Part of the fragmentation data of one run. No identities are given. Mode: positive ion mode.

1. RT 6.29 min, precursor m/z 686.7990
85.097 7; 141.161 7; 175.133 14; 261.136 8; 337.103 7; 447.282 8; 603.450 7; 679.455 8; 684.464 10; 686.798 100

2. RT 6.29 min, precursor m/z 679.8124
117.087 4; 325.214 6; 337.105 49; 338.104 7; 339.105 3; 365.137 100; 366.138 29; 583.394 3; 603.439 3

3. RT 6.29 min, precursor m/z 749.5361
87.039 89; 101.090 25; 117.088 100; 137.102 27; 175.130 47; 224.164 34; 233.174 70; 291.211 39; 445.316 44; 747.410 30

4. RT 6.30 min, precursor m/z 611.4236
164.114 6; 175.132 7; 267.161 6; 330.745 10; 423.365 10; 424.397 8; 425.309 6; 608.868 9; 609.507 7; 611.424 100

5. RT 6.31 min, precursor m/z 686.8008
87.039 10; 99.072 8; 108.082 13; 115.072 7; 117.086 15; 175.136 18; 365.135 10; 505.335 7; 685.141 7; 686.798 100

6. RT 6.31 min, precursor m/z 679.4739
175.130 8; 305.871 5; 337.104 54; 338.111 12; 365.135 100; 366.142 25; 380.251 5; 467.313 5; 496.330 7; 505.338 5

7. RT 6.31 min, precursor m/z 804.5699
99.077 58; 115.071 53; 117.087 100; 175.131 70; 186.124 73; 233.178 68; 244.163 73; 273.188 59; 331.228 64; 447.295 56

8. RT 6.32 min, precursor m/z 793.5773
117.089 43; 137.101 50; 166.126 47; 175.128 100; 204.154 62; 233.172 69; 262.198 86; 291.213 47; 425.312 44; 791.538 34

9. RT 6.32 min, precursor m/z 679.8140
215.146 6; 247.831 5; 267.172 5; 337.104 55; 338.107 12; 365.137 100; 366.140 37; 367.142 5; 409.268 9; 447.294 5

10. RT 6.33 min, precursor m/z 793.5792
108.082 57; 115.072 43; 117.088 65; 137.104 46; 166.127 35; 175.131 100; 204.153 39; 233.173 73; 262.195 49; 291.219 27

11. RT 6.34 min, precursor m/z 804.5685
101.093 47; 117.088 67; 157.104 40; 175.130 58; 186.123 100; 215.144 75; 244.166 79; 273.186 66; 302.207 49; 447.291 41

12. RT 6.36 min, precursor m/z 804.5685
117.087 91; 175.131 72; 186.122 98; 215.143 79; 244.164 100; 273.187 95; 302.209 63; 447.293 44; 505.335 45; 563.375 53

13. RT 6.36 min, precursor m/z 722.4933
439.202 10; 495.266 19; 551.326 29; 552.328 10; 607.393 47; 608.391 15; 663.453 100; 664.456 53; 665.461 9; 685.436 27

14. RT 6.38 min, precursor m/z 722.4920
439.205 9; 495.264 24; 551.329 30; 552.333 13; 607.391 45; 608.393 23; 663.453 100; 664.455 48; 665.460 10; 685.435 20

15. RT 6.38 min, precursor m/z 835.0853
117.087 66; 157.098 29; 173.077 100; 175.132 58; 186.122 48; 244.164 29; 273.188 31; 331.233 24; 447.295 27; 563.379 24

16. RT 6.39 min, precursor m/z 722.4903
439.201 12; 495.265 25; 551.329 33; 552.330 14; 607.389 44; 608.398 21; 663.453 100; 664.457 47; 665.461 11; 685.434 17

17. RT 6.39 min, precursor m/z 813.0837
99.076 31; 175.133 39; 244.167 46; 273.186 24; 331.214 27; 505.346 36; 563.381 31; 621.415 24; 811.529 43; 813.080 100

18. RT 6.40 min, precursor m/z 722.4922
439.202 8; 495.265 12; 551.330 21; 552.332 9; 607.392 28; 608.392 12; 663.455 100; 664.457 46; 665.464 9; 685.433 13

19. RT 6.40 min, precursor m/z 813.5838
117.086 21; 447.292 34; 505.326 23; 563.379 27; 564.387 28; 621.413 32; 679.460 24; 811.526 48; 811.626 24; 813.586 100

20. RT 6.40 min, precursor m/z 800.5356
117.088 66; 175.131 63; 186.123 62; 215.143 55; 244.165 51; 447.295 44; 505.335 40; 797.515 100; 798.521 59; 800.540 86

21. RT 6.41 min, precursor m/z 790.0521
99.076 33; 108.082 43; 117.088 73; 137.104 49; 166.126 42; 175.132 100; 204.154 38; 233.174 85; 262.195 42; 291.217 47

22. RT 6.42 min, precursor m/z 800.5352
117.087 35; 175.131 34; 186.123 46; 215.144 33; 244.166 39; 273.188 35; 389.251 31; 797.514 100; 798.520 42; 800.533 70

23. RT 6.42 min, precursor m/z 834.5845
117.088 65; 173.077 100; 173.151 34; 186.124 38; 244.168 47; 273.180 37; 302.209 65; 331.231 52; 447.295 48; 505.345 33

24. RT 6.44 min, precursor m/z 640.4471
173.149 20; 231.067 11; 273.240 10; 282.284 8; 325.200 30; 337.104 20; 372.860 8; 638.452 12; 638.606 8; 640.442 100

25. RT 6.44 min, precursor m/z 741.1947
167.054 25; 281.052 23; 299.061 100; 355.071 31; 359.028 36; 429.090 56; 430.090 34; 503.108 67; 504.108 33; 737.585 23

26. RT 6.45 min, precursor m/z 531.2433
108.081 21; 117.087 12; 449.190 35; 450.189 12; 451.182 21; 467.203 31; 469.192 12; 485.208 100; 486.210 24; 487.205 40

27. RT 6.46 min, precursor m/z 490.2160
449.191 21; 451.174 24; 451.207 13; 467.202 40; 469.198 14; 485.205 100; 486.209 22; 487.217 19; 487.357 56; 488.384 18

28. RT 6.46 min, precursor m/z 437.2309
99.114 5; 124.084 4; 213.982 5; 229.189 7; 231.208 6; 298.033 4; 388.800 6; 407.168 5; 419.354 5; 437.230 100

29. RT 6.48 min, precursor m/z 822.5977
99.078 47; 108.081 40; 117.088 87; 137.106 41; 166.125 34; 175.133 55; 233.175 100; 291.216 83; 819.502 38; 820.561 44

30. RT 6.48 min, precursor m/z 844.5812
177.120 4; 233.175 5; 291.217 7; 489.337 6; 840.672 5; 841.543 66; 842.117 6; 842.536 29; 842.606 10; 844.580 100

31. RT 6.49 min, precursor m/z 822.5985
99.076 22; 108.082 22; 117.088 68; 137.104 24; 166.126 36; 175.130 63; 204.151 41; 233.173 100; 262.194 27; 291.216 49

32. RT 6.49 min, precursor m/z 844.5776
437.236 3; 505.340 4; 561.359 3; 563.375 4; 840.576 3; 841.093 3; 841.539 34; 842.104 8; 842.552 17; 844.579 100

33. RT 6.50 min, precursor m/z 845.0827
331.229 3; 841.542 20; 842.112 5; 842.541 9; 842.594 4; 843.063 3; 843.104 5; 843.459 2; 843.575 32; 845.082 100

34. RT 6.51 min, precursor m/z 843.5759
117.087 13; 157.119 8; 175.130 7; 186.124 9; 360.749 8; 505.333 8; 679.461 8; 839.669 10; 841.541 88; 843.573 100

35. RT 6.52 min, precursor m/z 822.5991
101.092 36; 108.082 51; 115.071 35; 117.087 91; 166.128 34; 175.131 88; 204.152 41; 233.174 100; 262.195 46; 291.215 37

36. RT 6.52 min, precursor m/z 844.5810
175.126 1; 186.121 2; 233.172 2; 447.293 1; 621.425 1; 795.543 1; 841.543 11; 842.101 5; 842.549 7; 844.580 100

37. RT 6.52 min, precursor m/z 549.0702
87.041 37; 99.075 41; 108.082 100; 115.072 51; 117.087 95; 137.102 50; 157.117 28; 175.131 51; 233.175 44; 367.264 30

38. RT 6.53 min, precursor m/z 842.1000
101.089 26; 115.071 22; 117.086 39; 175.130 24; 233.174 26; 291.216 24; 447.304 24; 505.328 21; 839.660 44; 842.101 100

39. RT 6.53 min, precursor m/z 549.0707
87.041 30; 108.083 92; 115.070 35; 117.088 78; 137.103 35; 157.119 34; 175.132 100; 233.174 30; 337.105 22; 367.268 21

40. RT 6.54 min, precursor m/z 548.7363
87.039 34; 99.076 29; 108.081 93; 115.072 18; 117.087 100; 137.105 53; 166.127 20; 175.131 89; 233.174 29; 337.104 17

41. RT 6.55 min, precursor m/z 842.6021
115.071 37; 117.086 35; 157.118 37; 215.144 42; 233.178 47; 505.331 56; 679.451 40; 839.664 67; 840.653 34; 842.601 100

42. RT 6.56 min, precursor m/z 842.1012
117.086 16; 157.102 20; 175.128 17; 186.122 27; 215.144 26; 233.175 20; 244.163 15; 679.457 18; 839.657 30; 842.104 100

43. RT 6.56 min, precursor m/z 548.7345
99.075 31; 108.083 79; 115.071 22; 117.087 100; 137.105 30; 157.119 33; 166.127 16; 175.131 53; 233.176 18; 298.343 19

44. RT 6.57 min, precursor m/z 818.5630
108.081 42; 115.070 29; 117.087 74; 137.103 34; 157.120 42; 166.126 50; 175.131 86; 233.174 100; 262.195 38; 291.214 40

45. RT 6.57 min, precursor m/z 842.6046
117.088 32; 175.132 45; 233.175 19; 244.164 37; 447.296 22; 505.348 24; 563.373 19; 839.654 61; 840.654 20; 842.604 100

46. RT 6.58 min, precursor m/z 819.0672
108.081 41; 115.071 34; 117.087 66; 137.104 42; 166.125 35; 175.131 77; 195.146 26; 233.174 100; 262.195 31; 291.218 39

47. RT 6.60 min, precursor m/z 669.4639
115.071 11; 166.125 10; 325.193 13; 365.130 24; 665.414 10; 666.439 44; 667.440 19; 667.497 10; 667.549 23; 669.462 100

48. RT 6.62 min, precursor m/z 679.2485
175.130 5; 337.104 56; 338.105 10; 365.136 100; 366.139 21; 677.533 4

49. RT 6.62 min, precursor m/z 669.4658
175.131 17; 283.269 9; 302.223 8; 365.134 13; 666.441 40; 667.371 12; 667.429 8; 667.482 12; 667.547 33; 669.462 100

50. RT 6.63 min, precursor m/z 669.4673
117.088 11; 137.104 12; 215.145 12; 325.195 18; 365.133 28; 666.440 65; 667.453 24; 667.555 30; 667.967 12; 669.468 100

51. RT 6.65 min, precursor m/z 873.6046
117.091 9; 217.107 10; 233.178 8; 305.874 7; 337.104 9; 853.560 7; 871.132 11; 871.632 25; 872.081 7; 873.605 100

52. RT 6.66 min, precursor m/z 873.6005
115.072 3; 215.145 3; 360.247 3; 484.813 3; 563.373 4; 870.610 4; 871.121 9; 871.625 13; 872.094 5; 873.602 100

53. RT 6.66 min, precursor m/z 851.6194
108.081 30; 115.072 40; 117.087 59; 137.103 62; 157.120 31; 175.130 82; 204.153 43; 233.172 100; 291.226 36; 320.243 23

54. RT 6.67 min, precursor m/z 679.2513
337.106 49; 338.106 5; 365.136 100; 366.139 19; 367.142 3

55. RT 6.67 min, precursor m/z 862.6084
117.088 65; 175.127 84; 186.122 76; 215.146 83; 244.163 71; 273.189 92; 302.206 61; 858.573 89; 859.086 100; 859.573 63

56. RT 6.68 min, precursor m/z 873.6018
99.079 4; 117.088 3; 331.224 4; 505.340 3; 869.660 4; 870.129 2; 871.129 7; 871.621 4; 871.686 3; 873.600 100

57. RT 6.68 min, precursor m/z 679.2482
117.088 5; 337.103 45; 338.107 8; 365.136 100; 366.141 27

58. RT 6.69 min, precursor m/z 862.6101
117.088 53; 175.131 40; 186.122 54; 215.144 72; 244.166 62; 273.188 100; 302.207 50; 621.425 39; 859.078 38; 859.585 46

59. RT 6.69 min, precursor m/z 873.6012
273.186 3; 621.412 2; 622.421 2; 679.449 2; 680.468 2; 737.499 2; 870.108 2; 871.115 5; 871.627 11; 873.602 100

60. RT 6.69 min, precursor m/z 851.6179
108.081 43; 117.086 77; 137.103 28; 157.118 30; 166.127 28; 175.132 100; 204.154 37; 233.174 79; 262.196 36; 291.218 60

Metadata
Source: Homo sapiens
Instrument: maXis
Run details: clinical group: healthy; material: skin
Dataset: DrugMetabolism
